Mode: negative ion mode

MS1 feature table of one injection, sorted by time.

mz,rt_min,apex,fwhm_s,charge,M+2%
203.068,5.00,1.4e1,5,-,-
464.936,5.01,2.4e1,5,-,-
183.019,5.01,1.1e1,3,-,-
771.053,5.01,1.0e1,4,-,-
823.297,5.01,1.4e1,5,-,-
103.919,5.01,1.0e1,6,-,-
115.917,5.03,1.0e1,4,-,-
695.159,5.04,1.9e1,6,-,-
341.099,5.04,1.0e1,4,-,-
563.143,5.05,1.3e1,4,-,-
162.981,5.05,7.8e0,4,-,-
146.943,5.06,9.1e0,4,-,-
519.185,5.07,5.5e1,3,-,-
716.254,5.07,8.7e0,3,-,-
134.990,5.07,5.6e0,5,-,-
753.248,5.07,1.1e1,6,-,-
115.006,5.08,2.4e1,4,-,-
498.163,5.08,2.2e1,4,-,-
741.061,5.08,6.1e0,4,-,-
808.277,5.09,8.1e0,7,-,-
207.033,5.10,4.8e1,3,-,-
680.131,5.10,1.3e1,6,-,-
795.289,5.10,7.1e0,5,-,-
145.931,5.11,8.1e0,5,-,-
401.126,5.12,1.8e1,4,-,-
675.299,5.12,6.4e0,5,-,-
508.090,5.12,6.1e0,3,-,-
103.922,5.13,1.3e1,4,-,-
729.224,5.13,1.3e1,4,-,-
179.070,5.13,1.3e1,6,-,-
163.040,5.13,1.1e1,3,-,-
208.038,5.13,9.1e0,4,-,-
173.866,5.13,7.1e0,5,-,-
205.113,5.13,6.1e0,4,-,-
409.185,5.14,2.6e1,3,-,-
257.129,5.14,1.4e1,4,-,-
174.886,5.14,6.1e0,6,-,-
115.002,5.15,9.1e0,4,-,-
174.877,5.15,7.1e0,6,-,-
137.008,5.17,5.0e1,30,-,-
223.064,5.17,4.5e1,3,-,-
122.894,5.17,6.8e0,10,-,-
533.163,5.18,4.9e1,5,-,-
115.919,5.18,1.1e1,3,-,-
116.927,5.19,4.9e1,7,-,-
569.143,5.19,1.3e1,4,-,-
116.929,5.20,5.1e1,18,-,-
632.086,5.20,1.7e1,4,-,-
134.984,5.20,9.5e0,4,-,-
353.104,5.21,3.8e1,4,-,-
125.876,5.22,2.3e1,2,-,-
173.870,5.22,8.1e0,5,-,-
206.971,5.22,8.1e0,6,-,-
730.044,5.23,2.7e1,4,-,-
146.936,5.23,1.3e1,8,-,-
183.016,5.24,1.6e1,4,-,-
679.139,5.25,2.0e1,4,-,-
115.924,5.25,1.4e1,3,-,-
554.082,5.25,1.2e1,5,-,-
132.867,5.25,9.1e0,4,-,-
121.030,5.26,2.5e1,3,-,-
168.835,5.26,1.8e1,7,-,-
100.930,5.26,6.8e0,7,-,-
502.160,5.27,2.7e1,4,-,-
103.920,5.27,1.2e1,4,-,-
665.108,5.27,6.1e0,5,-,-
125.903,5.27,5.1e0,4,-,-
807.293,5.28,1.4e1,5,-,-
289.907,5.28,1.3e1,5,-,-
530.090,5.28,8.5e0,3,-,-
561.005,5.28,4.5e1,4,-,-
133.013,5.28,2.3e1,6,-,-
579.347,5.28,7.4e0,3,-,-
808.311,5.28,5.1e0,6,-,-
537.324,5.29,2.0e1,4,-,-
172.833,5.30,1.8e1,5,-,-
419.133,5.31,3.4e1,4,-,-
174.830,5.31,1.2e1,6,-,-
173.876,5.31,8.9e0,7,-,-
745.299,5.32,1.9e1,5,1,-
401.126,5.32,9.5e0,3,-,-
779.309,5.32,7.5e0,7,-,-
162.979,5.32,6.1e0,3,-,-
665.108,5.32,6.1e0,5,-,-
170.834,5.33,2.6e1,11,-,-
439.161,5.34,3.7e1,2,-,-
223.061,5.34,3.2e1,5,-,-
760.228,5.34,1.1e1,3,-,-
579.097,5.34,7.1e0,2,-,-
118.990,5.34,6.1e0,3,-,-
235.100,5.34,3.5e1,4,-,-
134.863,5.34,1.1e1,5,-,-
890.224,5.34,9.1e0,2,-,-
778.329,5.35,6.5e0,5,-,-
821.316,5.36,5.5e1,5,1,-
837.323,5.36,5.3e1,3,1,-
759.245,5.36,2.8e1,4,-,-
558.214,5.36,1.4e1,5,-,-
856.321,5.36,1.2e1,5,-,-
172.830,5.37,2.6e1,6,-,-
173.867,5.38,7.7e0,5,-,-
439.056,5.38,7.1e0,3,-,-
132.868,5.39,8.1e0,5,-,-
978.250,5.39,5.1e0,4,-,-
484.061,5.40,3.1e1,4,-,-
599.077,5.40,1.4e1,3,-,-
125.874,5.40,1.3e1,8,-,-
385.148,5.41,3.4e1,6,-,-
160.840,5.42,1.0e1,6,-,-
503.174,5.42,6.1e0,4,-,-
657.119,5.43,1.0e1,6,-,-
112.985,5.43,8.3e0,5,-,-
784.150,5.44,5.1e0,7,-,-
133.013,5.45,1.2e1,5,-,-
195.813,5.45,9.1e0,3,-,-
115.919,5.46,1.5e1,12,-,-
183.014,5.49,1.3e1,5,-,-
134.988,5.49,1.0e1,4,-,-
100.934,5.49,9.5e0,3,-,-
170.831,5.50,2.2e1,4,-,-
127.869,5.50,1.0e1,3,-,-
103.921,5.51,1.1e1,4,-,-
183.010,5.53,1.0e1,7,-,-
758.246,5.53,7.1e0,6,-,-
535.305,5.54,2.1e1,2,-,-
223.099,5.54,1.0e1,8,-,-
162.981,5.55,1.4e1,6,-,-
759.256,5.55,1.3e1,4,-,-
115.924,5.56,1.1e1,5,-,-
102.949,5.57,2.6e1,18,-,-
757.243,5.58,1.8e1,5,-,-
536.316,5.58,6.3e0,4,-,-
172.834,5.59,2.3e1,8,-,-
115.917,5.59,1.7e1,7,-,-
127.873,5.59,9.1e0,5,-,-
579.336,5.59,8.1e0,4,-,-
103.918,5.60,1.1e1,4,-,-
137.011,5.61,4.5e1,8,-,-
218.866,5.61,1.0e1,5,-,-
524.338,5.62,9.1e0,3,-,-
122.895,5.62,7.7e0,5,-,-
170.837,5.63,2.4e1,8,-,-
133.016,5.63,9.6e0,5,-,-
136.875,5.65,7.1e0,4,-,-
387.161,5.66,2.7e1,6,-,-
677.126,5.66,2.5e1,7,-,-
225.114,5.67,6.3e1,3,-,-
486.075,5.67,2.1e1,6,-,-
145.926,5.67,1.3e1,3,-,-
441.083,5.67,1.0e1,5,-,-
207.104,5.67,1.6e1,6,-,-
135.906,5.67,6.1e0,5,-,-
160.846,5.68,1.3e1,12,-,-
206.975,5.68,1.1e1,4,-,-
494.121,5.69,1.4e1,3,-,-
132.873,5.69,8.3e0,8,-,-
117.927,5.70,1.0e1,6,-,-
543.174,5.71,4.2e1,7,-,-
677.139,5.71,2.2e1,4,-,-
493.094,5.71,1.5e1,3,-,-
577.319,5.72,9.3e0,5,-,-
178.978,5.72,9.1e0,3,-,-
183.018,5.72,1.5e1,3,-,-
112.984,5.72,1.4e1,3,-,-
510.102,5.73,2.3e1,3,-,-
135.901,5.75,9.1e0,3,-,-
137.008,5.76,4.1e1,13,-,-
168.841,5.76,1.7e1,6,-,-
162.981,5.77,1.2e1,4,-,-
103.920,5.78,1.3e1,3,-,-
777.328,5.78,9.1e0,6,-,-
160.842,5.78,8.2e0,4,-,-
745.315,5.78,7.2e0,5,-,-
678.135,5.78,9.5e0,3,-,-
561.327,5.78,9.1e0,6,-,-
807.300,5.79,2.2e1,3,-,-
779.303,5.79,1.4e1,9,-,-
427.170,5.80,1.6e1,6,-,-
737.099,5.80,1.4e1,5,-,-
125.877,5.82,2.2e1,5,-,-
138.872,5.83,6.1e0,7,-,-
136.872,5.84,1.2e1,5,-,-
125.873,5.85,2.8e1,7,-,-
160.841,5.85,1.3e1,6,-,-
179.112,5.86,8.1e0,3,-,-
223.099,5.87,1.3e1,5,-,-
145.931,5.88,1.3e1,6,-,-
115.918,5.88,1.3e1,3,-,-
565.324,5.89,6.3e0,4,-,-
621.356,5.89,9.1e0,6,-,-
132.872,5.89,6.1e0,5,-,-
125.877,5.90,1.9e1,5,-,-
183.016,5.90,1.2e1,3,-,-
122.899,5.90,9.1e0,6,-,-
178.978,5.90,7.1e0,10,-,-
161.867,5.90,6.1e0,3,-,-
195.808,5.91,7.1e0,5,-,-
137.008,5.92,4.9e1,3,-,-
591.163,5.92,1.7e1,3,-,-
519.317,5.93,5.1e1,9,-,-
521.333,5.93,3.9e1,21,-,-
520.311,5.93,1.5e1,4,-,-
117.936,5.93,8.1e0,6,-,-
561.331,5.93,6.1e0,3,-,-
170.832,5.94,2.6e1,7,-,-
123.902,5.95,5.1e0,2,-,-
127.872,5.98,7.4e0,2,-,-
1006.120,5.99,3.8e1,4,-,-
546.080,5.99,2.8e1,6,-,-
565.000,5.99,2.5e1,3,-,-
975.210,5.99,2.4e1,3,-,-
969.210,5.99,2.3e1,4,-,-
1008.144,5.99,1.8e1,4,-,-
954.260,5.99,1.7e1,4,-,-
643.009,5.99,1.7e1,5,-,-
992.184,5.99,1.5e1,3,-,-
477.839,5.99,9.3e0,4,-,-
836.348,5.99,7.1e0,5,-,-
591.173,6.00,3.6e1,5,-,-
993.184,6.00,1.6e1,3,-,-
554.047,6.00,1.4e1,4,-,-
174.829,6.00,1.4e1,8,-,-
219.848,6.00,6.5e0,3,-,-
953.231,6.00,4.7e1,4,-,-
977.196,6.00,2.3e1,3,-,-
103.921,6.00,1.3e1,4,-,-
701.971,6.00,1.0e1,3,-,-
1022.122,6.01,1.8e1,5,-,-
625.001,6.01,1.5e1,4,-,-
609.967,6.01,1.1e1,6,-,-
428.110,6.02,3.6e1,5,-,-
170.833,6.02,3.1e1,3,-,-
578.019,6.02,2.5e1,5,-,-
481.114,6.02,2.4e1,4,-,-
487.123,6.02,1.7e1,6,-,-
593.014,6.02,1.2e1,5,-,-
115.917,6.03,1.7e1,4,-,-
591.018,6.04,4.6e1,8,-,-
353.106,6.04,4.6e1,6,-,-
371.111,6.04,2.8e1,5,-,-
548.032,6.04,2.0e1,3,-,-
592.177,6.04,1.6e1,2,-,-
145.934,6.04,9.4e0,6,-,-
162.983,6.04,8.8e0,8,-,-
137.009,6.05,3.7e1,9,-,-
341.091,6.05,2.3e1,3,-,-
591.166,6.06,5.7e1,6,-,-
341.101,6.06,3.1e1,7,-,-
170.836,6.08,2.8e1,4,-,-
115.921,6.08,1.8e1,13,-,-
677.135,6.09,1.7e1,4,-,-
146.938,6.09,1.4e1,7,-,-
206.975,6.11,6.0e0,4,-,-
765.381,6.11,9.2e0,2,-,-
427.100,6.11,8.1e0,4,-,-
116.926,6.12,5.2e1,4,-,-
592.169,6.12,8.1e0,3,-,-
181.120,6.12,7.9e0,4,-,-
778.335,6.12,5.1e0,3,-,-
103.923,6.14,1.5e1,9,-,-
145.929,6.14,1.0e1,4,-,-
173.866,6.14,9.1e0,4,-,-
642.130,6.14,7.1e0,5,-,-
127.869,6.15,1.6e1,7,-,-
134.989,6.15,1.0e1,9,-,-
218.863,6.15,8.1e0,6,-,-
133.013,6.15,7.1e0,10,-,-
522.340,6.16,7.1e0,3,-,-
162.980,6.17,1.1e1,4,-,-
183.019,6.19,1.4e1,9,-,-
591.173,6.21,3.4e1,9,-,-
561.319,6.21,1.0e1,4,-,-
102.951,6.22,2.4e1,6,-,-
592.169,6.22,1.0e1,6,-,-
223.052,6.22,9.1e0,4,-,-
123.901,6.23,7.6e0,9,-,-
162.839,6.24,1.4e1,7,-,-
174.877,6.24,8.2e0,6,-,-
125.875,6.25,2.4e1,8,-,-
146.937,6.25,1.3e1,6,-,-
102.948,6.26,2.7e1,10,-,-
197.812,6.26,1.1e1,6,-,-
172.837,6.28,2.3e1,5,-,-
520.308,6.29,2.0e1,7,-,-
521.341,6.30,2.0e1,8,-,-
163.853,6.30,8.1e0,3,-,-
127.871,6.31,1.3e1,4,-,-
178.979,6.31,7.7e0,6,-,-
136.867,6.32,7.2e0,6,-,-
619.310,6.32,5.1e0,4,-,-
572.227,6.33,9.5e0,5,-,-
103.920,6.34,1.4e1,11,-,-
183.015,6.34,1.1e1,4,-,-
137.008,6.36,3.9e1,18,-,-
179.106,6.37,1.6e1,6,-,-
134.868,6.37,1.1e1,4,-,-
643.128,6.37,1.0e1,4,-,-
162.982,6.37,1.0e1,8,-,-
595.114,6.38,1.5e1,4,-,-
134.900,6.38,1.0e1,4,-,-
640.106,6.38,3.8e1,3,-,-
125.872,6.38,1.7e1,5,-,-
135.898,6.38,6.1e0,7,-,-
115.921,6.39,1.9e1,16,-,-
117.926,6.39,9.5e0,3,-,-
102.954,6.40,1.7e1,4,-,-
438.030,6.41,1.6e1,5,-,-
160.842,6.42,1.8e1,4,-,-
185.034,6.42,1.3e1,3,-,-
176.833,6.42,1.0e1,5,-,-
146.939,6.44,1.5e1,5,-,-
100.932,6.44,9.3e0,3,-,-
545.331,6.44,8.1e0,5,-,-
117.930,6.47,1.2e1,8,-,-
563.331,6.47,7.7e0,5,-,-
145.935,6.48,1.0e1,5,-,-
170.833,6.49,2.7e1,13,-,-
623.204,6.49,2.0e1,6,-,-
162.835,6.49,1.1e1,3,-,-
146.937,6.49,1.7e1,6,-,-
134.991,6.49,9.1e0,7,-,-
127.870,6.50,1.5e1,6,-,-
178.978,6.53,1.2e1,5,-,-
112.987,6.53,5.1e0,6,-,-
125.874,6.54,2.9e1,7,-,-
122.891,6.54,7.1e0,6,-,-
168.841,6.55,2.4e1,10,-,-
174.829,6.55,1.4e1,6,-,-
605.348,6.55,1.1e1,3,-,-
195.805,6.55,8.1e0,4,-,-
135.903,6.55,6.1e0,4,-,-
161.870,6.56,1.0e1,3,-,-
545.335,6.57,7.1e0,4,-,-
100.932,6.58,1.0e1,7,-,-
134.871,6.58,1.0e1,5,-,-
134.895,6.60,7.7e0,7,-,-
199.813,6.60,6.5e0,4,-,-
125.875,6.61,2.7e1,4,-,-
206.968,6.61,9.1e0,5,-,-
206.975,6.62,1.1e1,8,-,-
122.896,6.62,6.1e0,7,-,-
174.833,6.63,1.6e1,11,-,-
170.836,6.65,2.5e1,4,-,-
141.867,6.65,7.0e0,5,-,-
207.830,6.65,6.1e0,5,-,-
503.326,6.66,7.9e0,4,-,-
751.399,6.66,6.1e0,4,-,-
117.929,6.67,1.5e1,11,-,-
444.138,6.69,4.8e1,6,-,-
136.874,6.70,5.1e0,4,-,-
160.844,6.71,2.1e1,7,-,-
534.069,6.71,1.3e1,4,-,-
490.082,6.72,6.1e0,5,-,-
134.988,6.74,7.1e0,5,-,-
605.368,6.75,1.2e1,3,-,-
262.857,6.75,7.1e0,3,-,-
125.876,6.76,2.8e1,4,-,-
677.147,6.76,7.9e0,4,-,-
112.984,6.76,5.1e0,5,-,-
168.838,6.78,2.3e1,14,-,-
146.940,6.78,1.5e1,6,-,-
172.829,6.79,2.6e1,14,-,-
138.881,6.79,6.0e0,4,-,-
445.134,6.80,2.1e1,4,-,-
195.810,6.80,1.3e1,3,-,-
445.141,6.81,1.5e1,5,-,-
178.974,6.81,9.1e0,5,-,-
100.933,6.82,1.7e1,4,-,-
123.906,6.82,7.8e0,4,-,-
197.810,6.82,1.8e1,6,-,-
543.038,6.82,5.1e0,5,-,-
172.833,6.83,2.9e1,5,-,-
162.838,6.83,2.3e1,13,-,-
146.946,6.83,9.5e0,5,-,-
134.870,6.84,1.0e1,5,-,-
168.837,6.86,2.7e1,10,-,-
134.901,6.86,6.1e0,3,-,-
137.009,6.87,3.9e1,82,-,-
135.902,6.87,9.1e0,5,-,-
122.896,6.87,8.1e0,9,-,-
187.854,6.87,6.1e0,4,-,-
182.857,6.87,9.1e0,6,-,-
161.867,6.88,1.2e1,7,-,-
117.935,6.88,8.5e0,3,-,-
146.940,6.90,1.7e1,2,-,-
469.781,6.90,6.1e0,5,-,-
103.920,6.91,1.4e1,14,-,-
160.844,6.92,2.0e1,7,-,-
145.934,6.92,1.5e1,7,-,-
103.916,6.92,1.1e1,8,-,-
114.935,6.92,8.1e0,5,-,-
143.865,6.92,7.1e0,6,-,-
112.987,6.93,5.1e0,15,-,-
138.871,6.93,7.1e0,5,-,-
170.835,6.94,3.8e1,28,-,-
159.881,6.94,9.1e0,3,-,-
677.129,6.94,8.1e0,7,-,-
114.943,6.95,8.1e0,10,-,-
187.846,6.95,6.1e0,2,-,-
163.865,6.96,1.0e1,5,-,-
